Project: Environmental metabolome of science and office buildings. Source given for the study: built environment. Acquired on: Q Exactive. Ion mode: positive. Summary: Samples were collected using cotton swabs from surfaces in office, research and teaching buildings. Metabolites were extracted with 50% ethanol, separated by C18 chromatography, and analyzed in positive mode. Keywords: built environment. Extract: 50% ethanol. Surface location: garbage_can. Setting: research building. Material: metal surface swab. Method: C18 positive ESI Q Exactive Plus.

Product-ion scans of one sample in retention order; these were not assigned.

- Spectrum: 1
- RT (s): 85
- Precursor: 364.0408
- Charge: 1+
      m/z abundance
 151.0210     0.050
 167.0700     0.086
 179.0149     0.014
 192.9942     0.013
 195.0098     0.013
 258.9708     0.026
 276.9825     0.100
 281.9875     0.112
 294.9927     0.047
 299.9983     1.000
 301.0008     0.081
 303.1408     0.046
 318.0102     0.121
 323.0139     0.074

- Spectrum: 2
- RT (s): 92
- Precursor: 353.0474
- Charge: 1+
      m/z abundance
 233.0111     0.024
 242.9987     0.019
 261.0103     0.300
 279.0208     1.000
 280.0229     0.058
 283.0147     0.060
 284.0258     0.224
 288.9271     0.019
 297.0313     0.088
 302.0364     0.376
 306.9075     0.019
 307.0136     0.024
 307.0442     0.020
 325.0515     0.020

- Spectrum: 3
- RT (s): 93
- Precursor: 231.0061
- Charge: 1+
      m/z abundance
  81.0700     0.119
  83.0856     0.055
  85.0648     0.105
  95.0856     0.095
  97.0648     0.086
 111.0439     0.108
 125.0596     0.055
 135.0802     0.109
 139.0748     0.053
 153.0910     0.077
 171.0651     0.101
 177.0915     0.052
 195.1134     0.115
 231.0058     1.000

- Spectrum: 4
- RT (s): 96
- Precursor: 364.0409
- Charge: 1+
      m/z abundance
 151.0211     0.059
 167.0700     0.099
 168.0730     0.016
 179.0146     0.015
 195.0104     0.015
 258.9716     0.022
 276.9826     0.088
 281.9875     0.115
 294.9927     0.039
 299.9982     1.000
 301.0010     0.082
 303.1406     0.017
 318.0103     0.129
 323.0138     0.067

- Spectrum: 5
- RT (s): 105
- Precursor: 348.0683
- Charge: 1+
      m/z abundance
 105.0699     0.027
 113.0594     0.024
 153.0543     0.139
 154.0618     0.031
 170.0570     0.032
 185.0806     0.443
 186.0841     0.053
 261.0100     0.280
 279.0206     1.000
 280.0236     0.055
 284.0259     0.189
 297.0312     0.080
 302.0364     0.333
 324.9980     0.188

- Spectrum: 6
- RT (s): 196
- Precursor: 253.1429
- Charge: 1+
      m/z abundance
 107.0854     0.090
 109.0647     0.141
 121.0645     0.164
 127.0752     0.097
 135.0802     0.086
 147.1165     0.085
 175.1115     0.138
 189.1271     0.112
 199.1115     0.086
 209.1170     0.117
 211.0752     0.102
 217.1221     0.270
 235.1322     0.233
 253.1410     1.000

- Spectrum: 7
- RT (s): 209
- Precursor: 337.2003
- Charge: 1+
      m/z abundance
  95.0868     0.090
 123.0802     0.215
 213.1634     0.136
 229.1946     0.089
 231.1740     0.383
 255.1740     0.116
 259.1688     0.161
 273.1844     0.288
 275.1992     0.103
 277.1793     1.000
 278.1828     0.103
 301.1794     0.224
 319.1894     0.152
 337.1973     0.613

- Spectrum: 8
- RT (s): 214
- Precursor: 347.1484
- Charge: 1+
      m/z abundance
 107.0491     0.177
 121.0646     0.162
 137.0597     0.185
 147.0438     0.261
 149.0594     0.267
 153.0543     0.152
 167.0701     0.839
 175.0751     1.000
 181.0857     0.809
 193.0859     0.137
 271.0959     0.138
 301.1066     0.311
 329.1369     0.139
 347.1459     0.825

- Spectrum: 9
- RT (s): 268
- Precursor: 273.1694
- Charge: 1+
      m/z abundance
  55.0545     0.163
  57.0338     0.115
  67.0543     0.129
  81.0698     0.106
  83.0854     0.225
  97.1011     0.732
 107.0854     0.314
 125.0959     1.000
 135.0802     0.235
 153.0909     0.213
 171.1017     0.122
 189.1119     0.633
 217.1433     0.372
 273.1674     0.693

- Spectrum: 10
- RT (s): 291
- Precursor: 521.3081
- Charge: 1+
      m/z abundance
  59.0493     0.019
  81.0697     0.016
  89.0595     0.026
  93.0697     0.016
  95.0488     0.016
 107.0854     0.022
 109.0646     0.015
 123.0416     0.019
 125.0960     0.028
 133.0857     0.017
 227.1261     0.020
 333.1660     0.018
 503.3292     0.017
 521.3074     1.000

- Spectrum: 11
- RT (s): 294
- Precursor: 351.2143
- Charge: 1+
      m/z abundance
  81.0697     0.036
  91.0540     0.035
  93.0697     0.040
  95.0854     0.035
  99.0440     0.061
 101.0594     0.039
 107.0854     0.047
 119.0853     0.035
 121.1012     0.035
 123.0802     0.035
 125.0959     0.041
 315.1952     0.038
 333.2047     0.059
 351.2137     1.000

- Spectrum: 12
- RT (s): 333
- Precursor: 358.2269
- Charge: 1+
      m/z abundance
  55.0545     0.012
  58.0653     0.009
  67.0542     0.012
  71.0492     0.011
  81.0698     0.011
  83.0854     0.016
  91.0540     0.009
  95.0854     0.010
  97.1010     0.020
 125.0959     0.016
 155.1428     0.010
 202.2166     0.016
 342.1951     0.010
 358.2271     1.000

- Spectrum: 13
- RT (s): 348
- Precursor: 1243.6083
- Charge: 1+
      m/z abundance
 189.1118     0.044
 227.1273     0.564
 228.1307     0.034
 245.0691     0.141
 263.0796     0.114
 268.0849     0.030
 301.0951     0.060
 397.1524     0.062
 453.1785     0.457
 454.1816     0.054
 471.1891     0.122
 494.2049     0.063
 641.2825     1.000
 642.2857     0.175

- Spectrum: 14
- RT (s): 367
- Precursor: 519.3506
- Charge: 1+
      m/z abundance
  86.0963     0.008
 149.0595     0.024
 184.0731     0.109
 519.3497     1.000

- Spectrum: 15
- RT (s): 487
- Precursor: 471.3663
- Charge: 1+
      m/z abundance
  57.0702     0.010
  69.0699     0.007
  71.0855     0.006
  81.0698     0.009
  83.0854     0.007
  95.0854     0.013
  97.0647     0.008
  97.1010     0.008
 107.0851     0.006
 109.1011     0.008
 161.1320     0.007
 189.1119     0.008
 397.2917     0.011
 471.3690     1.000

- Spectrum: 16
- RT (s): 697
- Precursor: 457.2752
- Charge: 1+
      m/z abundance
  55.9216     0.016
  57.0703     0.016
  71.0854     0.015
  79.0413     0.015
  85.9509     0.014
 155.8260     0.015
 213.2119     0.020
 214.9847     0.016
 457.2763     1.000

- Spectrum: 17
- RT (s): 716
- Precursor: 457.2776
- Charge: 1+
      m/z abundance
  70.9625     0.025
  86.9342     0.017
 457.2762     1.000

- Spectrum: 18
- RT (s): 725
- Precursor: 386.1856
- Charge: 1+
      m/z abundance
  90.9765     0.056
 182.8943     0.013
 358.1907     1.000
 359.1939     0.163
 386.1841     0.131

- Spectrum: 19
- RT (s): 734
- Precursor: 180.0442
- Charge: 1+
      m/z abundance
  56.9650     1.000
  72.9370     0.097
  97.9912     0.500
  98.9609     0.071
 111.9681     0.236
 113.9635     0.415
 116.0017     0.292
 116.9717     0.985
 129.9787     0.107
 131.9740     0.229
 139.0177     0.123
 139.9877     0.758
 154.9899     0.120
 157.9736     0.080

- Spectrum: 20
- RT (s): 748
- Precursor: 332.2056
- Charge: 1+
      m/z abundance
 149.0595     1.000
 228.8735     0.149
 246.8843     0.226
 253.8801     0.281
 254.8886     0.087
 264.8719     0.225
 267.8724     0.146
 268.8684     0.288
 281.8741     0.113
 282.8831     0.174
 285.8836     0.132
 286.8801     0.302
 308.8993     0.129
 309.8664     0.127
